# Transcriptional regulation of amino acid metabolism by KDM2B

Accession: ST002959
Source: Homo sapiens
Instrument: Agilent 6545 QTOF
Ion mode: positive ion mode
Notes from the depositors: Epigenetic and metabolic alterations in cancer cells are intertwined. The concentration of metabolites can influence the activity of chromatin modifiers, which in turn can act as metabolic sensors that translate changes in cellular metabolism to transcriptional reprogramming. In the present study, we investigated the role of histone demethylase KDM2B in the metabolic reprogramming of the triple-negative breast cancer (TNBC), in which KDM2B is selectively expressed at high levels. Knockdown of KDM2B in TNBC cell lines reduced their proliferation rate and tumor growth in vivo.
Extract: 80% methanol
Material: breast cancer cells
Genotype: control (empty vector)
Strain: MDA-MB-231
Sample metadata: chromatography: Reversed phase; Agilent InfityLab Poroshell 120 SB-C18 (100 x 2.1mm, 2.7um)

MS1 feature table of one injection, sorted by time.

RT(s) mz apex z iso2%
59 300.6446 3.5e6 2 -
59 93.6022 3.5e6 - -
60 102.1153 7.0e6 - -
60 85.0890 2.4e6 - -
61 214.1394 1.9e6 1 15
61 130.9650 1.5e6 - -
62 119.0190 6.9e7 1 15
62 133.0344 4.8e7 1 -
62 105.0035 3.1e7 1 15
62 101.0087 1.6e7 1 -
62 137.0292 1.4e7 1 14
62 147.0133 1.3e7 1 34
62 116.9860 9.4e6 - -
62 86.9931 9.3e6 - -
62 102.9704 9.2e6 - -
62 134.9962 9.2e6 - -
62 165.0239 8.2e6 1 16
62 151.0446 8.0e6 1 -
62 123.0136 7.4e6 1 15
62 232.9983 6.1e6 1 26
62 84.9601 4.6e6 - -
62 218.9829 4.3e6 1 -
62 142.0347 4.2e6 1 13
62 128.0192 3.6e6 1 -
62 179.0397 3.3e6 - -
62 162.9910 3.1e6 - -
62 247.0141 2.4e6 1 -
62 216.9502 1.6e6 - -
63 318.9367 2.3e6 - -
63 386.9241 1.8e6 - -
64 272.9435 1.1e7 1 14
64 204.9566 1.1e7 - -
64 408.9178 6.9e6 1 15
64 220.9337 2.3e6 - -
64 288.9214 2.2e6 - -
64 168.9953 1.9e6 - -
64 154.9796 1.7e6 - -
64 356.9082 1.6e6 - -
64 454.9116 1.5e6 - -
65 203.2228 9.7e7 1 1
65 702.8609 1.1e7 1 -
65 340.9313 7.2e6 1 12
65 476.9062 5.4e6 1 -
65 838.8367 5.0e6 - -
65 544.8920 4.4e6 - -
65 612.8790 4.0e6 - -
65 600.8801 3.3e6 - -
65 748.8537 2.8e6 - -
65 736.8566 2.0e6 - -
65 424.8946 1.8e6 - -
65 146.1649 2.4e8 1 -
65 226.9508 1.2e8 1 1
65 90.9770 6.6e7 1 1
65 158.9636 4.3e7 1 -
65 362.9249 3.3e7 1 2
65 294.9382 2.9e7 1 2
65 430.9133 2.8e7 1 -
65 498.9010 1.9e7 1 -
65 566.8887 1.7e7 1 3
65 242.9250 1.4e7 - -
65 634.8743 1.3e7 1 -
65 770.8472 7.0e6 1 6
65 112.1121 6.1e6 1 -
65 378.8995 5.0e6 - -
65 310.9123 4.7e6 - -
65 446.8866 4.0e6 - -
65 514.8748 2.7e6 - -
65 174.9376 2.5e6 - -
65 582.8624 2.4e6 - -
66 300.9045 2.1e7 - -
66 129.1386 1.9e7 1 -
66 308.2172 1.2e7 1 -
66 278.9220 1.0e7 - -
66 248.8908 2.5e6 - -
66 365.2747 2.2e6 1 -
67 164.9299 6.3e7 - -
67 142.9479 6.1e7 - -
67 262.9062 1.2e7 - -
67 290.8751 9.3e6 - -
67 180.9036 6.6e6 - -
67 284.8877 5.9e6 - -
67 342.8474 4.7e6 - -
67 292.8720 2.9e6 - -
67 89.1076 2.4e6 - -
67 268.8932 5.6e6 - -
67 348.8342 2.3e6 - -
70 380.7688 5.2e6 - -
70 112.8958 3.2e6 - -
70 500.6803 3.0e6 - -
70 556.6420 2.2e6 - -
70 616.5983 1.5e6 - -
70 502.6772 1.5e6 - -
71 80.9484 5.9e7 - -
71 206.0547 4.5e7 - -
71 216.9222 3.3e7 1 31
71 256.8203 2.6e7 - -
71 206.8933 2.6e7 - -
71 82.9454 2.5e7 - -
71 90.9770 2.4e7 - -
71 138.9062 2.2e7 - -
71 254.8229 2.1e7 - -
71 208.8904 1.8e7 - -
71 96.9221 1.6e7 - -
71 266.8488 1.5e7 - -
71 264.8518 1.5e7 - -
71 140.9032 1.4e7 - -
71 198.8616 1.3e7 - -
71 258.8171 1.3e7 - -
71 196.8645 1.3e7 - -
71 314.7788 1.2e7 - -
71 324.8076 1.1e7 - -
71 158.9638 8.8e6 - -
71 148.9348 8.5e6 - -
71 322.8100 8.2e6 - -
71 372.7378 8.1e6 - -
71 382.7658 8.0e6 - -
71 316.7760 7.8e6 - -
71 280.8468 7.8e6 - -
71 312.7814 7.2e6 - -
71 272.7938 5.5e6 - -
71 392.7941 5.3e6 - -
71 326.8044 5.3e6 - -
71 282.8439 5.2e6 - -
71 440.7240 5.2e6 - -
71 384.7625 5.1e6 - -
71 98.9189 5.0e6 - -
71 334.8362 4.6e6 - -
71 232.8962 4.6e6 - -
71 270.7966 4.4e6 - -
71 442.7215 4.2e6 - -
71 338.8054 4.1e6 - -
71 340.8018 3.6e6 - -
71 456.7187 3.3e6 - -
71 150.9319 3.3e6 - -
71 398.7604 3.2e6 - -
71 210.8875 3.1e6 - -
71 226.9505 3.1e6 - -
71 330.7523 3.0e6 - -
71 438.7280 3.0e6 - -
71 498.6832 2.9e6 - -
71 228.0366 2.8e6 - -
71 396.7629 2.6e6 - -
71 388.7115 2.6e6 - -
71 290.8748 2.5e6 - -
71 428.6990 2.5e6 - -
71 222.0285 2.4e6 - -
71 394.7912 2.4e6 - -
71 508.7117 2.3e6 - -
71 212.8384 2.2e6 - -
71 458.7161 2.2e6 - -
71 454.7227 2.2e6 - -
71 452.7499 2.2e6 - -
71 214.8354 2.1e6 - -
71 510.7089 2.0e6 - -
71 558.6389 2.0e6 - -
71 514.6779 2.0e6 - -
71 466.7489 1.9e6 - -
71 444.7184 1.7e6 - -
71 238.8621 1.7e6 - -
71 446.6695 1.7e6 - -
71 285.9952 1.7e6 - -
71 234.8932 1.7e6 - -
71 328.7552 1.6e6 - -
71 154.8800 1.5e6 - -
71 296.8200 1.5e6 - -
71 572.6354 1.5e6 - -
71 348.8338 1.5e6 - -
71 496.6863 1.5e6 - -
71 164.9298 3.9e7 - -
71 280.0915 1.4e7 1 -
71 219.0258 1.2e7 1 7
71 175.1187 1.1e7 1 -
71 222.8878 9.7e6 - -
71 374.7336 7.0e6 - -
71 432.6929 5.8e6 - -
71 430.6955 5.3e6 - -
71 264.0130 4.7e6 - -
71 370.7400 4.3e6 - -
71 318.8204 3.9e6 - -
71 112.0369 3.8e6 - -
71 260.8619 3.7e6 - -
71 490.6511 3.4e6 - -
71 488.6537 3.0e6 - -
71 156.0765 2.3e6 - -
71 492.6482 2.2e6 - -
71 248.9985 2.1e6 - -
71 390.7085 1.9e6 - -
71 550.6066 1.9e6 - -
71 548.6091 1.9e6 - -
71 436.7343 1.7e6 - -
71 608.5657 1.7e6 - -
71 448.6661 1.7e6 - -
71 546.6119 1.6e6 - -
71 606.5674 1.6e6 - -
72 184.0729 1.2e8 - -
72 147.0762 7.1e7 - -
72 203.0524 6.8e7 1 -
72 169.0579 2.9e7 - -
72 191.0396 9.1e6 - -
72 271.9644 6.6e6 1 34
72 143.9877 5.8e6 - -
72 249.9825 5.8e6 - -
72 329.9223 2.3e6 - -
72 145.9849 2.0e6 - -
72 342.8469 1.9e6 - -
72 331.9192 1.8e6 - -
72 320.9657 1.7e6 1 -
72 218.1858 1.6e6 - -
73 104.1072 7.7e7 1 -
73 258.1097 4.9e7 1 -
73 142.9478 4.3e7 - -
73 130.0498 4.0e7 - -
73 192.0238 2.2e7 1 -
73 90.0553 8.9e6 - -
73 214.0057 5.8e6 1 -
73 188.1752 5.2e6 - -
73 142.0471 5.0e6 - -
73 320.8644 3.5e6 - -
73 261.0108 3.3e6 1 32
73 164.0290 2.9e6 - -
73 318.9690 2.5e6 - -
73 158.9217 2.5e6 - -
73 383.1155 2.5e6 - -
73 391.9221 2.1e6 - -
73 251.9793 2.0e6 - -
73 310.9980 1.7e6 - -
73 140.0371 1.5e6 - -
73 137.0708 1.6e8 1 -
73 148.0602 1.3e8 1 1
73 162.1123 5.4e7 1 -
73 170.0420 5.0e7 1 1
73 120.9661 2.1e7 - -
73 120.0655 1.5e7 1 -
73 262.9058 1.1e7 - -
73 311.9822 9.0e6 1 -
73 84.0448 7.8e6 - -
73 102.0551 6.2e6 - -
73 333.9645 5.1e6 - -
73 431.9415 2.9e6 1 -
73 152.0313 2.7e6 - -
73 126.0219 2.6e6 - -
73 453.9235 2.0e6 - -
73 207.9977 1.6e6 - -
73 326.0129 1.6e6 - -
73 380.9695 1.5e6 - -
73 339.0761 1.5e6 - -
73 304.0312 1.5e6 - -
74 98.9844 8.6e7 - -
74 118.0864 2.0e7 1 -
74 290.0004 9.1e6 1 -
74 323.0106 5.2e6 - -
74 240.9244 4.1e6 - -
74 409.9588 3.6e6 1 -
74 382.8651 3.2e6 - -
74 131.0101 2.9e6 - -
74 387.9766 1.8e6 - -
74 186.0157 1.7e6 - -
74 278.8797 1.5e6 - -
75 309.1287 4.3e6 - -
75 114.0663 1.9e7 - -
75 413.4171 1.5e7 1 4
75 198.0968 4.3e6 1 -
75 180.0860 1.5e6 - -
76 265.1110 1.4e7 - -
76 129.0658 4.9e6 - -
76 310.1121 3.9e6 1 -
76 332.0943 2.2e6 1 -
77 132.0765 2.3e8 1 -
77 146.1172 1.2e7 - -
77 263.1455 2.6e6 - -
77 154.0582 2.2e6 - -
78 127.0388 2.2e6 - -
78 116.0706 5.6e8 1 -
78 145.0492 4.2e6 - -
79 138.0523 2.3e7 1 -
79 162.0756 4.4e6 - -
79 231.1331 4.3e6 1 -
79 160.0341 3.4e6 - -
79 244.0782 2.0e6 - -
80 179.0482 5.6e6 - -
80 201.0301 2.4e6 - -
80 161.0918 1.8e6 - -
80 219.0970 1.7e6 - -
81 90.9770 3.0e6 - -
81 335.0935 2.2e6 1 -
81 216.9222 1.5e6 - -
82 652.0524 4.6e6 1 5
82 630.0694 4.2e6 1 -
82 674.0347 2.6e6 1 7
82 266.1148 1.5e6 - -
82 296.0455 2.1e6 1 35
84 472.0004 7.6e6 - -
84 346.0404 3.4e6 - -
84 493.9807 2.5e6 1 -
84 170.0961 1.9e6 - -
84 551.9660 1.7e6 1 -
84 428.0368 4.5e7 1 2
84 450.0187 2.4e7 1 3
84 118.0864 1.9e7 - -
84 193.0638 7.5e6 - -
84 324.0580 7.1e6 - -
84 131.1176 7.0e6 - -
84 175.1072 4.1e6 - -
84 194.0479 4.1e6 - -
84 529.9837 4.0e6 1 3
84 128.0704 3.3e6 - -
84 277.1026 3.1e6 - -
84 101.0599 3.1e6 - -
84 198.0884 2.8e6 - -
84 100.0759 2.3e6 - -
84 173.0919 1.7e6 - -
84 560.0785 1.6e6 1 -
84 855.0654 1.5e6 1 -
85 508.0022 4.5e6 1 -
85 278.1226 4.4e6 1 -
85 185.1279 2.1e6 2 -
85 369.2490 1.7e6 1 -
85 104.0707 1.7e6 - -
86 444.0309 5.8e6 1 2
86 466.0134 3.7e6 1 3
86 229.1176 2.1e6 1 -
86 347.1559 1.8e6 - -
86 157.0105 3.3e7 1 -
86 192.0320 2.0e6 - -
87 178.9925 1.0e7 - -
87 325.0423 6.5e6 1 -
87 347.0242 5.0e6 1 -
87 160.1328 4.2e6 - -
87 245.1123 1.9e6 - -
87 200.9740 1.8e6 1 -
87 369.0066 1.5e6 1 -
88 167.0925 3.9e6 1 -
88 170.0420 8.2e6 - -
88 244.0920 1.7e6 - -
89 242.6415 4.1e6 2 -
89 141.0655 3.3e6 1 -
89 106.0499 1.9e6 - -
91 254.5886 2.8e6 2 -
92 348.0704 9.8e7 1 2
92 370.0514 2.0e7 1 2
92 162.0757 6.6e6 - -
92 392.0327 4.8e6 1 2
92 695.1315 3.7e6 1 6
92 361.1819 3.6e6 1 -
92 508.1706 2.3e6 1 -
92 717.1158 1.9e6 1 -
93 136.0616 8.4e6 - -
93 204.1229 6.3e7 1 1
95 118.0863 3.6e8 1 -
95 140.0678 1.2e7 1 -
95 338.1007 3.6e6 1 5
95 146.0808 1.6e6 - -
95 235.1644 1.6e6 - -
95 211.0686 2.5e6 - -
96 189.0863 3.6e6 1 -
97 332.5614 1.7e7 2 -
97 686.0969 6.7e6 1 -
97 364.0638 6.2e6 1 -
97 675.1068 2.8e6 - -
97 664.1172 4.7e7 1 6
97 168.0652 1.7e6 - -
98 330.0719 2.2e7 1 4
98 971.1987 4.9e6 1 15
98 134.1173 2.0e6 - -
99 308.0903 1.1e9 1 4
99 922.2549 7.2e6 1 21
99 179.0479 5.0e6 - -
99 340.0796 3.4e6 1 -
100 615.1742 8.9e7 1 10
100 306.1291 3.0e6 - -
100 276.1180 2.7e6 1 -
100 233.0583 2.3e6 - -
100 324.0849 2.1e6 - -
101 430.4433 1.9e6 - -
101 290.0803 7.7e6 1 -
101 637.1565 6.0e6 1 10
101 508.1711 1.7e6 1 -
101 254.5888 1.7e6 2 -
102 280.1386 1.3e7 1 -
102 176.0550 5.4e6 1 -
102 262.1274 1.9e6 1 -
104 102.1280 1.3e7 1 -
104 81.0175 1.6e6 - -
105 150.0582 1.2e8 1 5
105 133.0315 1.7e7 - -
105 104.0530 4.9e6 - -
105 219.0966 4.5e6 1 -
105 172.0399 3.3e6 - -
106 166.0531 2.0e7 1 4
106 180.0683 1.8e6 1 -
106 188.0345 1.5e6 - -
107 148.0424 2.9e7 1 -
108 171.1488 3.2e6 - -
108 233.1127 2.6e6 - -
108 508.0023 1.6e6 - -
108 210.0605 1.8e7 1 1
108 215.0158 6.7e6 1 1
108 509.1542 3.2e6 1 4
108 255.0805 2.6e6 2 -
108 193.0335 1.5e6 - -
